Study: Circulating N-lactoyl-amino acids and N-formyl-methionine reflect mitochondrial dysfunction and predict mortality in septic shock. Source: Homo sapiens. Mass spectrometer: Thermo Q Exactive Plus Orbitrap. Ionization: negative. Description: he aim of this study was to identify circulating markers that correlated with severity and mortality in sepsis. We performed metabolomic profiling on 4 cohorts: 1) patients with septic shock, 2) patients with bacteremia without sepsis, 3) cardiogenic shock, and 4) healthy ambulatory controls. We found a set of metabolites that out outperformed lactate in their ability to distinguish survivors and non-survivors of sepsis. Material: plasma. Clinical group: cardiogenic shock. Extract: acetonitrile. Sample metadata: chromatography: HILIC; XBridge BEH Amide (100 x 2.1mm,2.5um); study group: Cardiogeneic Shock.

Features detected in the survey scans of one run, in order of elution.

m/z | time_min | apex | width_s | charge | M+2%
287.990 | 4.16 | 1.6e5 | 12 | - | -
206.074 | 4.18 | 6.0e5 | 6 | - | -
117.056 | 4.18 | 3.8e5 | 22 | - | -
202.068 | 4.18 | 3.1e5 | 6 | - | -
669.048 | 4.18 | 1.9e5 | 5 | - | -
144.046 | 4.18 | 1.6e5 | 13 | - | -
202.072 | 4.18 | 1.5e5 | 7 | - | -
205.078 | 4.18 | 1.3e5 | 5 | - | -
148.980 | 4.18 | 9.9e4 | 12 | - | -
154.062 | 4.20 | 5.7e5 | 6 | - | -
221.006 | 4.20 | 3.1e5 | 8 | - | -
271.626 | 4.20 | 1.5e5 | 15 | - | -
589.303 | 4.20 | 1.4e5 | 13 | - | -
230.072 | 4.20 | 6.9e4 | 9 | - | -
167.013 | 4.22 | 6.4e5 | 6 | - | -
290.068 | 4.22 | 4.3e5 | 4 | - | -
231.068 | 4.22 | 3.4e5 | 9 | - | -
286.062 | 4.22 | 3.4e5 | 6 | - | -
328.068 | 4.22 | 2.1e5 | 5 | - | -
336.657 | 4.22 | 1.6e5 | 6 | - | -
288.966 | 4.22 | 1.4e5 | 5 | - | -
234.078 | 4.22 | 1.1e5 | 5 | - | -
127.040 | 4.22 | 1.1e5 | 8 | - | -
97.030 | 4.22 | 8.0e4 | 5 | - | -
279.233 | 4.22 | 7.7e4 | 24 | - | -
187.019 | 4.22 | 7.1e4 | 7 | - | -
152.035 | 4.22 | 5.5e4 | 6 | - | -
121.944 | 4.22 | 5.1e4 | 6 | - | -
295.808 | 4.22 | 5.1e4 | 13 | - | -
173.057 | 4.24 | 9.8e5 | 6 | 1 | -
83.025 | 4.24 | 8.8e5 | 33 | - | -
200.061 | 4.24 | 8.0e5 | 7 | 1 | 32
99.009 | 4.24 | 6.7e5 | 5 | - | -
190.072 | 4.24 | 6.3e5 | 6 | - | -
174.017 | 4.24 | 4.9e5 | 5 | - | -
203.071 | 4.24 | 4.0e5 | 5 | - | -
195.054 | 4.24 | 3.5e5 | 5 | - | -
186.077 | 4.24 | 2.7e5 | 6 | - | -
212.091 | 4.24 | 2.6e5 | 7 | - | -
151.061 | 4.24 | 2.3e5 | 7 | - | -
293.014 | 4.24 | 2.2e5 | 5 | - | -
223.098 | 4.24 | 2.0e5 | 6 | - | -
131.084 | 4.24 | 2.0e5 | 7 | - | -
185.022 | 4.24 | 1.8e5 | 13 | - | -
268.801 | 4.24 | 1.4e5 | 7 | - | -
249.079 | 4.24 | 1.3e5 | 6 | - | -
231.016 | 4.24 | 9.9e4 | 6 | - | -
266.804 | 4.24 | 7.2e4 | 7 | - | -
215.073 | 4.26 | 2.9e5 | 5 | - | -
182.049 | 4.26 | 1.8e5 | 7 | - | -
185.043 | 4.26 | 1.1e5 | 7 | - | -
304.123 | 4.26 | 7.9e4 | 6 | - | -
259.155 | 4.26 | 7.4e4 | 6 | - | -
228.064 | 4.26 | 7.2e4 | 5 | - | -
296.074 | 4.26 | 7.1e4 | 6 | - | -
219.087 | 4.26 | 7.0e4 | 6 | - | -
245.084 | 4.26 | 6.5e4 | 6 | - | -
92.975 | 4.26 | 6.2e4 | 34 | - | -
229.048 | 4.26 | 5.7e4 | 7 | - | -
673.309 | 4.26 | 5.4e4 | 10 | - | -
154.881 | 4.26 | 5.2e4 | 8 | - | -
208.845 | 4.26 | 5.1e4 | 7 | - | -
269.055 | 4.28 | 9.4e5 | 7 | 1 | 32
541.266 | 4.28 | 5.9e5 | 6 | 1 | -
147.066 | 4.28 | 3.0e5 | 21 | - | -
302.055 | 4.28 | 2.7e5 | 7 | - | -
233.078 | 4.28 | 2.2e5 | 7 | - | -
143.046 | 4.28 | 1.6e5 | 7 | - | -
188.093 | 4.28 | 1.4e5 | 7 | - | -
166.984 | 4.28 | 6.8e4 | 27 | - | -
125.036 | 4.28 | 5.4e4 | 29 | - | -
103.015 | 4.30 | 5.9e5 | 5 | - | -
91.051 | 4.30 | 3.1e5 | 6 | - | -
265.044 | 4.30 | 2.8e5 | 7 | - | -
244.060 | 4.30 | 2.5e5 | 7 | - | -
253.108 | 4.30 | 2.2e5 | 6 | - | -
358.980 | 4.30 | 1.9e5 | 6 | - | -
271.155 | 4.30 | 1.6e5 | 7 | - | -
411.116 | 4.30 | 9.1e4 | 5 | - | -
360.977 | 4.30 | 9.0e4 | 6 | - | -
217.977 | 4.30 | 8.6e4 | 6 | - | -
263.094 | 4.30 | 7.8e4 | 7 | - | -
172.958 | 4.30 | 7.8e4 | 14 | - | -
99.958 | 4.30 | 7.5e4 | 6 | - | -
394.956 | 4.30 | 7.0e4 | 6 | - | -
328.040 | 4.30 | 6.6e4 | 8 | - | -
119.045 | 4.30 | 5.9e4 | 13 | - | -
301.021 | 4.32 | 7.5e5 | 8 | 1 | 38
487.132 | 4.32 | 6.7e5 | 7 | 1 | -
306.058 | 4.32 | 3.9e5 | 8 | - | -
327.024 | 4.32 | 2.5e5 | 8 | - | -
279.039 | 4.32 | 1.9e5 | 7 | - | -
201.088 | 4.32 | 1.7e5 | 6 | - | -
325.066 | 4.32 | 1.3e5 | 7 | - | -
294.113 | 4.32 | 1.2e5 | 6 | - | -
119.030 | 4.32 | 1.0e5 | 7 | - | -
509.114 | 4.32 | 9.7e4 | 6 | - | -
110.025 | 4.32 | 9.4e4 | 17 | - | -
118.918 | 4.32 | 8.7e4 | 18 | - | -
435.089 | 4.32 | 6.9e4 | 6 | - | -
329.021 | 4.32 | 6.9e4 | 8 | - | -
383.024 | 4.32 | 6.1e4 | 7 | - | -
342.988 | 4.32 | 4.9e4 | 6 | - | -
449.068 | 4.34 | 1.8e5 | 6 | - | -
227.129 | 4.34 | 1.7e5 | 10 | - | -
372.076 | 4.34 | 5.9e4 | 5 | - | -
165.005 | 4.36 | 7.2e5 | 10 | 1 | -
140.010 | 4.36 | 7.1e5 | 8 | - | -
312.109 | 4.36 | 6.0e5 | 6 | 1 | -
87.045 | 4.36 | 5.8e5 | 16 | - | -
200.104 | 4.36 | 5.4e5 | 11 | - | -
254.080 | 4.36 | 5.2e5 | 6 | - | -
427.085 | 4.36 | 4.8e5 | 6 | 1 | -
231.941 | 4.36 | 3.8e5 | 6 | - | -
240.975 | 4.36 | 3.8e5 | 10 | - | -
139.026 | 4.36 | 3.8e5 | 7 | - | -
384.080 | 4.36 | 2.4e5 | 6 | 1 | -
184.013 | 4.36 | 2.3e5 | 8 | - | -
96.021 | 4.36 | 2.2e5 | 8 | - | -
527.213 | 4.36 | 2.1e5 | 7 | - | -
97.005 | 4.36 | 2.1e5 | 8 | - | -
389.021 | 4.36 | 2.1e5 | 6 | - | -
539.250 | 4.36 | 1.7e5 | 7 | 1 | -
298.933 | 4.36 | 1.3e5 | 10 | - | -
131.071 | 4.36 | 1.0e5 | 8 | - | -
300.931 | 4.36 | 7.7e4 | 10 | - | -
367.039 | 4.36 | 7.2e4 | 5 | - | -
356.892 | 4.36 | 5.4e4 | 10 | - | -
446.980 | 4.36 | 5.3e4 | 6 | - | -
229.041 | 4.36 | 5.0e4 | 5 | - | -
376.200 | 4.38 | 4.5e5 | 7 | 2 | -
220.063 | 4.38 | 4.4e5 | 10 | - | -
216.056 | 4.38 | 3.2e5 | 10 | - | -
256.077 | 4.38 | 1.6e5 | 5 | - | -
231.099 | 4.38 | 1.4e5 | 6 | - | -
227.044 | 4.38 | 1.3e5 | 7 | - | -
242.972 | 4.38 | 1.2e5 | 10 | - | -
303.029 | 4.38 | 1.2e5 | 5 | - | -
219.066 | 4.38 | 1.1e5 | 11 | - | -
299.035 | 4.38 | 1.1e5 | 5 | - | -
363.105 | 4.38 | 7.9e4 | 7 | - | -
753.407 | 4.38 | 6.8e4 | 6 | - | -
281.035 | 4.38 | 6.5e4 | 8 | - | -
184.073 | 4.38 | 6.3e4 | 5 | - | -
237.113 | 4.38 | 5.6e4 | 7 | - | -
281.099 | 4.38 | 5.4e4 | 5 | - | -
247.063 | 4.40 | 8.6e5 | 5 | 1 | -
154.062 | 4.40 | 7.6e5 | 7 | 1 | 15
216.088 | 4.40 | 7.4e5 | 6 | 1 | -
261.029 | 4.40 | 6.4e5 | 6 | - | -
269.140 | 4.40 | 2.7e5 | 7 | 1 | -
269.036 | 4.40 | 2.1e5 | 10 | - | -
246.067 | 4.40 | 1.9e5 | 6 | - | -
300.040 | 4.40 | 1.5e5 | 6 | - | -
271.032 | 4.40 | 1.4e5 | 10 | - | -
289.070 | 4.40 | 1.4e5 | 8 | - | -
319.166 | 4.40 | 1.1e5 | 6 | - | -
252.065 | 4.40 | 9.0e4 | 6 | - | -
223.009 | 4.40 | 8.7e4 | 8 | - | -
415.198 | 4.40 | 7.4e4 | 7 | - | -
318.997 | 4.40 | 6.6e4 | 5 | - | -
106.041 | 4.40 | 6.4e4 | 49 | - | -
134.047 | 4.40 | 6.3e4 | 47 | - | -
281.074 | 4.40 | 5.9e4 | 5 | - | -
325.041 | 4.40 | 5.1e4 | 7 | - | -
143.071 | 4.42 | 9.2e5 | 6 | 1 | -
158.082 | 4.42 | 4.6e5 | 7 | - | -
225.113 | 4.42 | 3.2e5 | 7 | - | -
303.072 | 4.42 | 2.2e5 | 6 | - | -
194.906 | 4.42 | 1.1e5 | 21 | - | -
295.067 | 4.42 | 1.1e5 | 6 | - | -
155.108 | 4.42 | 6.9e4 | 6 | - | -
202.072 | 4.42 | 5.5e4 | 8 | - | -
356.673 | 4.42 | 5.4e4 | 6 | - | -
197.049 | 4.44 | 5.7e5 | 6 | - | -
325.077 | 4.44 | 4.8e5 | 6 | - | -
197.808 | 4.44 | 4.4e5 | 4 | - | -
174.077 | 4.44 | 4.0e5 | 6 | - | -
267.124 | 4.44 | 3.7e5 | 6 | 1 | -
195.811 | 4.44 | 3.2e5 | 16 | - | -
212.091 | 4.44 | 2.8e5 | 7 | - | -
195.064 | 4.44 | 2.3e5 | 5 | - | -
257.070 | 4.44 | 1.9e5 | 6 | - | -
355.088 | 4.44 | 1.8e5 | 6 | - | -
229.119 | 4.44 | 1.7e5 | 5 | - | -
208.935 | 4.44 | 1.3e5 | 7 | - | -
119.947 | 4.44 | 9.4e4 | 12 | - | -
185.023 | 4.44 | 9.0e4 | 11 | - | -
123.012 | 4.44 | 8.2e4 | 5 | - | -
74.962 | 4.44 | 8.0e4 | 19 | - | -
100.946 | 4.44 | 7.8e4 | 19 | - | -
311.083 | 4.44 | 7.2e4 | 5 | - | -
210.932 | 4.44 | 6.4e4 | 11 | - | -
92.064 | 4.44 | 6.3e4 | 11 | - | -
200.043 | 4.44 | 4.8e4 | 10 | - | -
83.025 | 4.46 | 9.7e5 | 34 | - | -
259.130 | 4.46 | 3.1e5 | 5 | - | -
172.062 | 4.46 | 2.5e5 | 6 | - | -
212.024 | 4.46 | 2.5e5 | 6 | - | -
309.086 | 4.46 | 2.1e5 | 6 | - | -
